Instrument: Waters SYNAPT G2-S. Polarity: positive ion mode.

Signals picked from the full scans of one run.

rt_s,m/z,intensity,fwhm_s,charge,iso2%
289,349.198,3.2e2,28,-,-
292,268.910,1.4e3,105,-,-
292,159.957,9.1e2,182,-,-
292,223.907,8.5e2,76,-,-
292,187.127,5.1e2,136,-,-
292,101.941,4.6e2,60,-,-
292,477.173,4.1e2,61,-,-
292,135.045,3.9e2,36,-,-
292,215.016,3.0e2,20,-,-
297,191.143,2.0e3,20,-,-
297,190.933,1.9e3,161,-,-
297,356.243,1.6e3,23,-,-
297,412.165,1.5e3,20,-,-
297,181.086,9.6e2,31,-,-
297,237.110,8.2e2,20,-,-
297,130.967,7.9e2,182,-,-
297,433.147,7.5e2,44,-,-
297,245.894,7.0e2,126,-,-
297,250.900,5.2e2,68,-,-
297,209.928,4.4e2,44,-,-
300,223.170,8.5e2,40,-,-
300,479.223,5.9e2,25,-,-
300,195.088,5.7e2,60,-,-
300,207.110,5.0e2,28,-,-
300,465.176,4.6e2,49,-,-
300,214.918,4.6e2,36,-,-
300,225.111,4.4e2,33,-,-
300,120.082,3.7e2,36,-,-
300,439.188,2.8e2,28,-,-
300,525.230,2.5e2,31,-,-
304,193.121,2.7e3,20,-,-
304,151.076,2.1e3,25,-,-
304,391.134,2.0e3,23,-,-
304,180.102,1.8e3,20,-,-
304,305.185,1.4e3,28,-,-
304,203.069,9.3e2,20,-,-
304,209.939,8.6e2,105,-,-
304,261.130,4.3e2,28,-,-
308,289.102,2.2e3,16,-,-
308,427.156,2.0e3,16,-,-
